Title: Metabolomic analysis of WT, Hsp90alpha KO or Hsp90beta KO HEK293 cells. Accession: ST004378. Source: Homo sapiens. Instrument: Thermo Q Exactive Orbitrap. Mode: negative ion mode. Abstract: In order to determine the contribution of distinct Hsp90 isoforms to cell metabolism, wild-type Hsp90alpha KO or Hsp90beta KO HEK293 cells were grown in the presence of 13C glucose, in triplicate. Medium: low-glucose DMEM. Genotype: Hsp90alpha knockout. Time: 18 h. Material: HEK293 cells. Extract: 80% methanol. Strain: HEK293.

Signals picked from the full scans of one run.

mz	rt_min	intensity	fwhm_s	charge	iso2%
112.986	6.59	1.4e6	21	-	-
90.019	6.59	8.4e5	6	-	-
115.040	6.63	6.6e5	21	-	-
87.009	6.67	2.4e6	23	1	2
112.986	6.67	1.4e6	17	-	-
90.019	6.67	1.1e6	12	-	-
131.091	6.71	6.4e6	5	-	-
212.090	6.71	1.4e6	14	-	-
130.082	6.71	7.6e5	8	-	-
283.164	6.71	4.7e5	8	1	-
130.083	6.73	6.0e5	13	-	-
75.009	6.75	4.8e5	18	-	-
132.012	6.79	9.2e5	13	-	-
141.017	6.81	4.0e6	33	-	-
176.093	6.85	6.9e5	13	1	-
267.073	6.93	1.3e6	18	1	6
437.214	6.95	3.8e6	11	1	4
300.106	6.95	1.4e6	17	1	-
459.196	6.95	7.3e5	10	1	-
218.103	6.97	3.7e7	16	1	1
254.080	6.99	1.7e6	18	1	29
281.099	6.99	8.9e5	17	1	-
144.030	6.99	5.8e5	13	1	-
276.062	7.01	5.3e5	18	1	-
138.020	7.03	3.6e6	91	-	-
130.087	7.07	1.0e8	18	1	-
115.040	7.11	6.8e5	6	-	-
130.051	7.13	6.6e6	8	1	4
121.029	7.13	6.4e5	17	-	-
88.040	7.15	6.1e5	15	-	-
181.072	7.19	8.3e5	14	1	-
166.018	7.25	1.4e6	14	1	11
121.030	7.25	6.5e5	10	-	-
190.072	7.30	1.2e6	16	1	2
181.051	7.42	1.5e6	15	1	-
285.086	7.44	7.2e5	17	1	-
203.083	7.46	7.2e6	16	1	1
148.044	7.53	2.3e7	14	1	4
149.047	7.53	1.3e6	14	1	4
230.047	7.53	1.2e6	14	1	5
92.034	7.61	2.5e6	5	-	-
160.061	7.63	3.3e6	13	1	-
243.062	7.65	2.8e6	16	1	2
89.024	7.67	4.1e7	5	-	-
112.986	7.75	1.5e6	58	-	-
91.031	7.78	3.0e6	9	-	-
182.066	7.80	5.4e5	13	-	-
174.037	7.80	5.2e5	26	-	-
92.034	7.82	1.0e8	8	1	1
201.038	7.82	1.5e6	16	1	4
204.048	7.82	1.3e6	16	-	-
171.027	7.82	1.1e6	25	-	-
179.056	7.82	6.7e5	13	1	-
89.024	7.84	1.9e8	10	1	2
87.009	7.84	9.0e5	15	-	-
146.046	7.86	1.3e6	6	-	-
92.034	7.88	9.8e7	10	1	-
103.040	7.90	9.9e5	16	1	-
89.024	7.92	1.6e8	9	-	-
117.075	7.92	5.5e5	5	-	-
146.046	7.94	1.7e6	10	1	4
90.028	8.00	3.8e6	6	-	-
112.986	8.00	1.6e6	13	-	-
87.009	8.02	8.2e5	17	-	-
75.009	8.02	6.2e5	64	-	-
121.029	8.04	7.3e5	51	-	-
89.027	8.04	6.0e5	10	-	-
198.075	8.04	5.7e5	13	-	-
116.072	8.09	5.2e7	15	1	-
90.028	8.09	3.0e6	11	-	-
138.020	8.11	3.4e6	20	-	-
196.059	8.11	7.5e5	11	1	-
114.056	8.13	3.3e7	12	1	4
129.039	8.13	1.1e6	5	-	-
217.083	8.15	5.5e5	16	1	-
151.061	8.17	1.6e6	15	1	5
210.038	8.21	1.3e6	27	1	-
185.994	8.21	5.4e5	27	-	-
213.013	8.23	7.8e5	21	-	-
88.004	8.23	6.9e5	182	-	-
280.104	8.23	4.5e5	12	1	5
119.035	8.27	7.2e6	159	-	-
121.029	8.27	7.2e5	10	-	-
87.009	8.27	7.2e5	7	-	-
128.035	8.29	1.2e8	16	1	1
279.060	8.29	5.4e6	15	1	2
257.078	8.29	2.1e6	11	1	1
430.084	8.29	1.0e6	12	1	5
424.067	8.29	6.9e5	11	1	-
151.026	8.31	1.1e6	18	1	-
128.031	8.33	7.5e5	10	-	-
130.087	8.35	2.9e6	85	-	-
115.040	8.37	7.5e5	37	-	-
121.029	8.37	6.9e5	10	-	-
87.009	8.39	6.5e5	5	-	-
138.020	8.41	3.6e6	31	-	-
112.986	8.41	1.7e6	31	-	-
297.070	8.41	1.3e6	10	1	-
116.035	8.41	7.3e5	9	-	-
75.009	8.49	6.6e5	103	-	-
87.009	8.51	6.8e5	18	-	-
220.119	8.55	1.4e6	11	1	-
146.082	8.55	5.5e5	9	1	-
89.024	8.58	1.4e7	18	-	-
92.034	8.58	8.4e6	20	-	-
308.099	8.60	5.4e5	13	1	-
121.029	8.62	6.8e5	16	-	-
222.135	8.64	9.6e5	9	1	-
187.072	8.64	5.8e5	16	1	-
146.046	8.66	2.1e7	21	1	-
179.056	8.68	6.8e5	20	-	-
215.033	8.68	6.4e5	26	1	33
138.020	8.70	3.6e6	10	-	-
326.109	8.70	7.5e5	16	1	-
180.067	8.72	2.8e7	16	1	-
383.122	8.72	1.5e6	12	1	4
262.070	8.74	1.4e6	22	1	-
146.046	8.76	3.3e7	11	1	2
116.035	8.76	1.1e6	18	1	-
231.023	8.76	9.5e5	15	1	-
349.102	8.76	8.9e5	13	1	4
315.081	8.78	1.4e6	12	1	4
121.029	8.78	7.3e5	7	-	-
293.099	8.78	4.7e5	10	1	-
74.025	8.78	4.6e5	15	-	-
119.035	8.80	7.2e6	92	-	-
228.049	8.82	6.3e5	17	1	-
89.024	8.86	1.0e7	35	-	-
92.034	8.86	5.2e6	27	-	-
138.020	8.86	3.5e6	36	-	-
115.040	8.86	7.3e5	50	-	-
87.009	8.86	6.4e5	53	-	-
217.003	8.97	2.0e6	181	-	-
201.025	8.97	8.1e5	165	-	-
157.037	9.03	2.1e6	14	1	1
121.029	9.03	7.2e5	46	-	-
230.103	9.05	7.5e5	19	1	-
223.068	9.07	8.0e5	15	-	-
141.017	9.09	5.1e6	152	1	1
187.092	9.09	2.2e6	15	-	-
217.048	9.09	1.2e6	19	1	31
181.072	9.12	3.3e6	17	1	1
383.114	9.20	1.1e6	15	-	-
164.039	9.35	2.9e6	14	1	5
246.042	9.35	7.0e5	13	1	4
181.029	9.35	5.9e5	13	1	6
92.034	9.44	3.2e6	20	-	-
221.053	9.44	2.8e6	12	-	-
223.050	9.44	8.8e5	14	-	-
350.122	9.48	4.6e5	14	-	-
88.040	9.50	2.3e6	5	-	-
212.065	9.50	1.1e6	11	1	-
188.021	9.52	4.4e5	11	-	-
88.040	9.54	7.0e6	4	-	-
149.045	9.54	5.4e5	13	1	-
316.134	9.56	7.6e5	10	1	-
242.080	9.56	5.8e5	15	1	-
92.034	9.58	3.0e6	16	-	-
283.113	9.58	2.8e6	17	1	1
316.116	9.58	2.6e6	15	1	2
387.165	9.58	1.4e6	11	1	3
316.145	9.58	1.3e6	22	1	3
130.051	9.60	5.3e6	13	1	1
392.201	9.64	1.1e6	13	1	-
130.062	9.66	2.7e7	13	1	1
261.131	9.66	2.3e6	13	1	-
131.065	9.66	1.3e6	13	1	-
654.346	9.66	4.4e5	12	1	7
112.052	9.68	5.0e5	18	-	-
112.986	9.70	1.7e6	55	-	-
127.051	9.70	1.3e6	6	-	-
131.046	9.70	7.8e5	13	1	-
138.020	9.72	3.7e6	23	-	-
139.043	9.72	1.4e6	5	-	-
91.050	9.72	6.3e5	5	-	-
112.986	9.76	1.7e6	8	-	-
249.120	9.76	1.2e6	12	1	-
380.190	9.76	4.4e5	12	1	-
74.025	9.78	2.9e6	7	1	-
138.040	9.78	9.1e5	5	-	-
88.040	9.80	2.0e7	8	1	1
304.134	9.80	1.1e7	14	1	2
298.114	9.80	3.3e6	14	1	-
72.009	9.80	2.1e6	14	-	-
271.102	9.80	1.8e6	15	1	-
303.131	9.80	6.2e5	14	-	-
118.051	9.82	1.4e8	14	1	1
154.062	9.82	3.6e7	14	1	1
119.054	9.82	6.4e6	13	1	-
92.034	9.82	2.9e6	21	-	-
130.087	9.82	1.9e6	23	-	-
88.040	9.84	2.0e7	12	1	1
139.043	9.84	5.6e6	7	-	-
340.145	9.84	1.4e6	12	1	-
307.114	9.84	7.3e5	11	1	-
135.030	9.86	1.3e7	13	1	-
91.050	9.86	2.1e6	14	-	-
259.091	9.86	1.8e6	12	1	-
138.040	9.86	1.1e6	10	-	-
179.056	9.86	7.3e5	40	-	-
295.102	9.86	7.1e5	11	1	-
309.132	9.86	6.8e5	12	1	-
185.076	9.88	2.2e6	39	-	-
245.097	9.88	4.9e5	39	-	-
200.054	9.90	7.6e5	15	-	-
287.052	9.92	1.5e6	13	1	4
124.007	9.96	3.3e6	5	-	-
294.096	9.96	8.7e5	8	-	-
75.009	9.96	6.2e5	20	-	-
249.052	9.96	4.7e5	8	-	-
245.043	9.98	1.2e7	11	1	2
89.024	9.98	5.6e6	49	-	-
239.014	9.98	4.6e5	7	-	-
155.002	9.98	4.4e5	12	-	-
161.057	10.00	4.8e5	10	-	-
255.009	10.02	6.8e5	7	-	-
108.012	10.04	4.1e6	12	1	5
141.017	10.04	2.5e6	13	-	-
279.077	10.04	4.8e5	12	1	-
271.004	10.06	2.2e6	11	-	-
445.107	10.06	2.1e6	10	1	8
155.002	10.08	4.9e5	13	-	-
134.895	10.10	5.2e5	53	-	-
466.123	10.12	2.2e6	10	1	4
411.138	10.12	5.9e5	11	1	-
79.957	10.12	4.5e5	6	-	-
138.020	10.14	3.8e6	16	-	-
112.986	10.14	1.7e6	14	-	-
401.130	10.14	5.3e5	11	1	-
341.109	10.14	4.4e5	11	1	-
499.051	10.16	1.7e6	12	1	16
124.002	10.16	9.8e5	7	-	-
624.071	10.16	7.6e5	9	1	23
145.062	10.18	1.3e8	4	-	-
249.022	10.18	1.8e7	9	1	9
96.970	10.18	5.2e6	5	-	-
320.092	10.18	5.1e6	18	1	13
216.088	10.18	2.9e6	19	1	-
130.062	10.18	1.7e6	6	-	-
270.076	10.18	1.5e6	9	1	-
125.006	10.18	1.2e6	6	-	-
172.098	10.18	1.1e6	20	-	-
193.082	10.18	9.6e5	34	-	-
749.093	10.18	6.7e5	9	1	25
874.114	10.18	5.1e5	8	1	35
377.085	10.20	1.2e7	8	1	30
221.053	10.20	5.2e6	7	-	-
280.104	10.20	2.9e6	12	1	-
215.033	10.20	1.7e6	7	1	36
223.050	10.20	1.7e6	7	-	-
98.967	10.20	1.6e6	7	-	-
256.113	10.20	1.3e6	11	-	-
166.039	10.20	1.3e6	7	-	-
285.120	10.20	5.6e5	12	-	-
292.090	10.20	4.8e5	8	-	-
124.007	10.22	1.8e8	11	1	6
286.124	10.22	8.9e6	12	1	2
125.011	10.22	4.9e6	11	-	-
94.990	10.22	1.6e6	5	-	-
79.957	10.22	1.2e6	5	-	-
275.054	10.22	8.1e5	15	-	-
162.068	10.22	6.7e5	13	-	-
145.062	10.24	3.0e8	5	1	1
181.038	10.24	1.3e7	6	-	-
127.051	10.24	8.0e6	13	1	1
381.108	10.24	2.0e6	15	1	5
125.004	10.24	8.3e5	13	-	-
72.943	10.24	7.3e5	5	-	-
159.984	10.24	7.1e5	9	-	-
125.036	10.24	6.6e5	13	-	-
146.059	10.25	2.2e6	14	1	-
70.946	10.25	1.0e6	5	-	-
145.056	10.27	2.1e6	12	-	-
87.973	10.27	6.6e5	17	-	-
181.038	10.29	1.2e7	6	1	38
140.976	10.29	1.1e6	7	-	-
126.012	10.29	7.2e5	7	-	-
145.071	10.29	4.7e5	13	-	-
128.035	10.31	8.0e6	27	-	-
94.991	10.31	2.5e6	26	-	-
145.057	10.31	1.4e6	8	-	-
130.062	10.31	1.2e6	19	-	-
72.943	10.31	1.1e6	14	-	-
96.988	10.31	9.5e5	30	-	-
89.970	10.31	4.8e5	17	-	-
197.973	10.31	4.8e5	15	-	-
80.975	10.31	4.7e5	30	-	-
70.946	10.33	1.2e6	13	-	-
195.976	10.33	9.8e5	17	-	-
378.098	10.33	6.4e5	25	-	-
152.996	10.33	4.4e5	28	-	-
142.973	10.35	1.1e6	17	-	-
193.979	10.35	7.0e5	17	-	-
88.040	10.37	9.9e5	44	-	-
112.986	10.43	2.6e6	21	1	-
168.043	10.47	1.2e7	9	1	-
204.020	10.47	1.6e6	11	1	33
308.099	10.47	1.1e6	18	-	-
92.928	10.47	1.1e6	31	-	-
94.925	10.47	8.1e5	30	-	-
181.966	10.49	1.2e6	21	-	-
331.072	10.49	9.5e5	20	1	-
132.946	10.49	8.3e5	26	-	-
110.001	10.49	5.7e5	10	-	-
183.963	10.49	4.5e5	20	-	-
131.046	10.51	1.4e7	11	1	3
74.025	10.51	7.3e6	8	-	-
138.020	10.51	3.0e6	13	-	-
176.056	10.51	1.1e6	26	1	4
113.036	10.51	9.9e5	11	1	-
80.917	10.51	8.9e5	11	-	-
78.919	10.51	8.3e5	10	-	-
321.049	10.51	6.2e5	12	1	13
167.023	10.51	5.1e5	11	-	-
225.099	10.55	5.1e5	12	1	-
104.035	10.57	7.1e6	5	-	-
787.130	10.57	6.1e5	13	1	13
703.105	10.57	5.6e5	13	1	-
74.025	10.59	7.4e6	13	1	4
698.088	10.59	3.3e6	13	1	37
576.033	10.59	1.0e6	15	1	31
211.001	10.59	5.3e5	12	-	-
540.054	10.61	1.2e6	14	1	8
214.049	10.63	3.3e6	13	1	-
662.108	10.63	1.5e6	13	1	-
321.130	10.63	1.4e6	14	-	-
256.113	10.63	7.8e5	14	-	-
112.999	10.63	6.0e5	180	-	-
104.035	10.65	4.2e7	4	1	2
195.051	10.65	1.1e7	15	1	1
154.062	10.65	2.8e6	12	-	-
312.131	10.65	6.0e5	13	-	-
313.135	10.67	9.7e6	12	1	2
96.970	10.67	5.7e6	33	-	-
349.111	10.67	1.9e6	12	1	32
88.004	10.67	9.6e5	64	-	-
165.040	10.67	8.6e5	23	-	-
189.079	10.67	5.0e5	11	-	-
107.045	10.69	4.0e6	12	-	-
140.012	10.69	2.1e6	12	-	-
98.967	10.69	1.9e6	33	-	-
318.076	10.69	9.6e5	11	1	-
142.009	10.69	8.4e5	12	1	-
343.091	10.69	7.1e5	13	-	-
307.115	10.75	5.4e6	13	1	2
174.088	10.77	5.4e6	11	1	-
305.045	10.77	4.1e6	21	1	4
276.085	10.77	2.2e6	10	-	-
131.083	10.77	1.3e6	11	1	-
210.065	10.77	1.3e6	11	1	33
231.099	10.77	7.6e5	23	1	-
270.065	10.77	6.4e5	11	1	-
138.020	10.79	3.6e6	17	-	-
242.097	10.81	9.8e6	8	-	-
278.074	10.81	3.5e6	8	1	32
236.078	10.81	2.7e6	9	1	4
118.042	10.81	1.1e6	8	-	-
272.054	10.81	9.6e5	8	1	34
116.035	10.81	6.7e5	41	1	-
272.108	10.81	6.1e5	19	-	-
241.094	10.81	5.8e5	8	-	-
346.056	10.83	1.9e6	15	1	7
292.080	10.83	6.2e5	14	-	-
351.073	10.83	4.4e5	14	1	-
112.986	10.85	2.3e6	12	-	-
328.115	10.85	9.7e5	8	1	-
89.024	10.87	5.0e6	14	-	-
138.020	10.87	4.1e6	5	-	-
437.078	10.89	1.2e6	11	1	64
620.149	10.89	9.8e5	11	1	70
201.071	10.89	7.0e5	18	-	-
254.012	10.89	5.9e5	13	-	-
89.024	10.91	5.2e6	14	-	-
168.043	10.93	6.1e7	14	1	1
218.035	10.93	4.7e7	14	1	33
401.101	10.93	3.7e6	12	1	31
584.170	10.93	8.0e5	11	1	34
242.080	10.95	9.2e7	14	1	1
228.064	10.95	4.1e6	14	1	-
425.146	10.95	1.9e6	11	1	-
78.959	10.95	9.4e5	8	-	-
87.009	10.95	7.3e5	130	-	-
92.034	10.97	2.0e6	30	-	-
141.017	10.97	1.4e6	28	-	-
122.985	10.97	5.4e5	13	-	-
146.046	10.99	1.9e6	4	-	-
154.027	11.00	2.3e6	15	1	-
74.025	11.00	1.2e6	6	-	-
708.194	11.00	4.6e5	9	1	42
489.143	11.02	4.5e6	12	1	4
272.089	11.02	1.2e6	15	1	-
306.095	11.02	1.0e6	15	-	-
525.119	11.02	4.4e5	14	1	41
119.035	11.04	6.1e6	8	-	-
75.009	11.04	7.7e5	58	-	-
306.076	11.06	1.9e8	15	1	4
247.032	11.06	6.4e5	15	-	-
76.521	11.06	5.1e5	5	-	-
112.986	11.08	2.3e6	82	-	-
796.240	11.08	1.1e6	14	1	20
